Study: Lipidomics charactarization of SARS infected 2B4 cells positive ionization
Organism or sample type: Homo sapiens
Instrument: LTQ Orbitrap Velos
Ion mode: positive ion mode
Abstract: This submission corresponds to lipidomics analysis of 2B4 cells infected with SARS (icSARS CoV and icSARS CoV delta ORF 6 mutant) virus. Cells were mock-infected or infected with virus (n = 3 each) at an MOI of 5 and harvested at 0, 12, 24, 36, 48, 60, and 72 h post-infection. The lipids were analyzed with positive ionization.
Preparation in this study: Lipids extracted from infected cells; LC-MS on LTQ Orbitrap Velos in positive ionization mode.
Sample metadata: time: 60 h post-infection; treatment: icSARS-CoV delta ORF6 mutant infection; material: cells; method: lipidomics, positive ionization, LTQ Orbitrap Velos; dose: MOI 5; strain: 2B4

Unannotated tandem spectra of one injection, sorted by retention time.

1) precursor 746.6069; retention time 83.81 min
184.012:100.0
605.545:98.7
703.484:13.4

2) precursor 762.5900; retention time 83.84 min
184.021:100.0
185.079:23.5
186.054:10.9
378.280:5.2
577.623:20.6
621.646:7.3
744.641:7.2

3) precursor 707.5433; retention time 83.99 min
184.035:100.0
185.135:27.0
333.084:5.7
423.463:4.7
464.347:4.7
524.512:4.4
561.375:7.5
581.541:4.9
583.588:7.1
592.441:9.5
647.615:7.0
689.651:5.2
690.817:4.7

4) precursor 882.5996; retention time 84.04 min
283.124:27.1
286.946:40.0
532.352:7.9
579.725:8.8
580.546:20.1
581.558:42.4
599.614:71.7
600.576:48.8
608.589:27.5
609.650:10.6
610.528:7.7
611.708:11.2
622.567:100.0
623.348:20.7
625.492:33.2
626.551:16.6
679.755:9.5
795.577:13.5
797.799:15.4
847.832:13.2
864.612:13.6
865.803:33.5

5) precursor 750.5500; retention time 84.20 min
359.244:5.8
361.317:13.4
364.220:100.0
365.239:4.6
387.327:41.8
390.354:54.6
392.373:32.0
609.583:15.9
626.650:6.7
707.615:8.4
732.562:27.6
733.550:7.3

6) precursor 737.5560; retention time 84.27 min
184.085:9.2
186.166:10.3
229.243:7.3
263.267:100.0
265.182:8.0
319.363:15.0
321.401:7.7
369.205:7.3
411.314:8.3
419.251:8.6
475.307:16.2
476.277:7.2
519.469:10.1
591.591:25.2
601.536:38.7
606.364:10.7
613.595:35.5
621.589:7.9
663.563:39.1
678.672:17.9
719.248:9.4
720.724:23.3

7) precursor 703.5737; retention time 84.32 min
184.016:100.0
339.358:5.3
340.334:5.6
364.236:16.1
365.252:16.1
605.555:4.1
685.606:20.8
694.987:4.4

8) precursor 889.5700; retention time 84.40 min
283.071:76.5
284.136:18.7
397.156:12.6
487.373:12.8
505.321:26.0
589.695:12.5
590.774:22.6
603.549:21.4
604.539:30.8
606.669:11.6
607.614:33.9
616.619:13.2
629.636:100.0
635.735:10.4
647.584:17.4
758.625:64.5
782.835:17.1
788.526:14.5
804.566:29.9
830.751:11.3
871.332:31.4
872.685:55.2

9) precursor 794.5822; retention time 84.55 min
184.010:50.8
198.988:5.3
264.324:5.6
457.273:8.1
459.290:13.6
495.475:22.7
509.583:7.5
521.494:34.5
522.424:6.9
523.488:83.2
535.607:18.7
537.558:12.5
549.602:26.3
551.541:19.4
612.751:5.7
614.653:9.1
632.709:6.6
653.577:100.0
735.615:59.9
736.655:7.7
776.637:15.1
777.681:20.0

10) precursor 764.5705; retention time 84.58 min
184.041:24.9
185.098:4.3
289.311:4.2
328.384:4.2
378.301:17.4
387.291:6.9
433.922:4.4
493.472:17.9
507.544:6.9
508.585:4.0
536.600:4.2
579.625:5.7
623.517:100.0
701.715:4.9
705.506:6.4
729.642:4.9
746.578:17.4
747.587:7.5

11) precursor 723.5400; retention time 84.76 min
249.209:10.7
298.754:4.2
359.340:7.6
364.413:22.7
365.433:14.4
577.584:14.1
582.674:7.1
597.209:10.4
599.531:100.0
600.462:4.9
608.467:9.2
625.575:12.6
628.652:7.4
663.558:12.3
664.581:26.8
677.656:4.3
681.692:8.4
705.476:14.4
706.563:24.9
707.651:4.1
714.893:7.5

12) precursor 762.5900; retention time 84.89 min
184.001:100.0
185.065:23.9
186.063:11.7
378.246:8.6
577.566:26.0
600.649:4.7
744.812:5.0
745.713:4.2

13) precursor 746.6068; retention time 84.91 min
184.015:100.0
605.596:85.4
703.526:14.5

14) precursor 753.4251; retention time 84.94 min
279.264:4.1
340.115:4.9
361.406:39.6
362.300:21.4
363.309:4.1
364.256:14.4
365.337:31.2
379.410:52.0
390.276:7.0
392.329:100.0
393.324:84.1
443.275:6.3
482.496:4.4
612.559:16.6
661.660:4.3
694.648:7.8
710.472:12.2
735.617:66.8
736.498:26.5

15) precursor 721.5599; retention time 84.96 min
184.072:100.0
185.076:11.2
343.053:4.7

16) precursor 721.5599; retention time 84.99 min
184.001:100.0
185.090:28.6
274.200:9.4
375.165:6.3
409.195:5.0
437.325:5.3
469.298:5.0
549.861:5.1
565.753:5.2
579.418:6.6
580.430:9.9
592.387:4.4
595.360:81.1
596.361:4.2
597.537:20.1
598.576:7.8
606.368:84.1
661.493:47.6
666.756:6.6
703.789:14.3
704.690:67.6

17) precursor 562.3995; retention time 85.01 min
237.058:23.7
258.268:20.8
264.334:29.5
283.950:17.2
292.267:35.8
335.807:36.2
342.363:15.7
409.351:14.6
422.464:23.9
426.210:40.1
431.248:15.1
449.095:18.5
483.236:14.8
484.554:18.6
494.530:27.1
503.361:67.9
517.603:26.7
527.602:42.0
544.040:20.0
544.652:100.0
545.687:44.9
553.709:74.1

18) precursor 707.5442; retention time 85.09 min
184.015:100.0
185.099:24.2
335.365:5.3
337.699:5.3
561.743:4.1
580.368:9.0
581.326:10.1
583.541:16.2
592.444:20.2
606.563:4.5
648.826:7.2
689.580:11.0
690.618:6.2

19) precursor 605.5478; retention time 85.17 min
135.035:3.8
149.101:4.2
151.055:3.0
165.152:3.1
237.035:2.3
247.190:10.6
249.280:3.7
265.217:56.0
266.190:6.2
267.209:18.6
321.257:16.1
341.274:8.1
531.572:14.7
587.503:2.3
605.556:100.0

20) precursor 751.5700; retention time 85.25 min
277.290:27.1
360.283:10.0
361.352:22.2
362.250:13.5
364.331:100.0
365.339:74.9
366.380:13.9
387.377:21.1
388.347:29.3
390.304:55.9
391.339:38.3
392.310:37.9
393.397:9.2
430.258:8.8
463.339:8.7
610.578:30.5
627.507:58.5
664.539:10.2
708.664:21.1
709.649:11.0
733.637:51.6
751.567:32.6

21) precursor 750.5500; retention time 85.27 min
359.240:6.1
361.312:13.3
364.250:100.0
365.373:11.4
387.329:43.6
390.342:57.5
392.400:17.6
609.649:15.5
626.613:6.4
707.597:8.4
732.612:30.4

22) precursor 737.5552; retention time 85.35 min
263.226:100.0
265.144:24.6
296.318:13.7
301.261:11.3
467.416:12.4
475.476:45.0
519.198:15.1
591.132:9.6
591.733:18.4
592.692:15.8
601.648:19.3
603.053:12.7
613.563:71.7
639.473:9.5
650.826:12.2
663.437:29.3
667.322:11.9
679.680:16.5
695.723:13.5
699.608:14.6
719.631:38.0
720.553:34.4

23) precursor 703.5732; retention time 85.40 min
184.003:100.0
339.331:4.0
364.295:13.5
365.251:14.4
685.641:17.4
695.180:4.6

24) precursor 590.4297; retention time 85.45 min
441.425:4.0
530.519:6.7
560.535:7.4
572.549:11.2
573.410:100.0

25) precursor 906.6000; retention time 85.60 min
240.114:7.9
287.015:20.8
311.320:10.0
400.088:7.5
577.549:14.9
579.677:11.8
603.559:15.8
604.697:14.1
605.665:62.8
606.401:10.6
607.630:55.8
633.674:30.2
646.698:22.4
769.338:8.7
770.624:15.8
782.645:19.0
821.508:100.0
822.238:7.5
847.804:11.8
862.375:11.8
877.576:9.7
889.968:51.3

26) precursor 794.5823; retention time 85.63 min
184.018:51.3
437.174:7.0
438.250:6.4
457.256:20.9
459.284:14.8
495.492:19.6
509.552:6.2
521.474:33.5
523.457:73.2
535.531:6.5
537.517:18.2
549.484:35.5
551.513:13.9
569.580:7.1
577.742:13.6
653.570:100.0
735.554:82.7
736.560:9.0
776.261:11.1
777.136:21.5
777.841:26.1
794.593:82.6

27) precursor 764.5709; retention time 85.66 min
184.042:12.9
185.060:11.5
378.297:7.2
387.290:17.6
406.309:8.6
491.413:9.3
493.437:11.7
507.605:8.3
519.718:8.5
521.470:23.1
577.531:7.4
579.665:8.1
614.536:8.3
623.540:100.0
624.351:4.9
629.776:5.5
641.576:5.4
680.479:5.2
705.628:18.2
729.751:6.9
746.663:12.6
747.778:11.1

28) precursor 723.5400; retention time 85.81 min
249.302:5.7
289.268:4.3
339.307:6.2
349.116:4.8
364.291:16.5
365.246:8.4
539.023:5.7
540.608:8.3
565.698:5.6
577.663:12.2
597.382:6.0
599.504:100.0
603.603:5.3
608.464:7.4
611.433:6.1
625.591:16.3
626.805:6.0
663.568:27.6
664.462:25.5
679.531:8.0
705.495:8.1
706.552:35.7

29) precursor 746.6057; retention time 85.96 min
184.000:88.3
605.577:100.0
703.545:16.7
729.272:4.2

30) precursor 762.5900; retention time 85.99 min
184.018:100.0
184.984:22.0
186.048:10.9
378.342:5.3
577.650:26.1
621.537:4.4
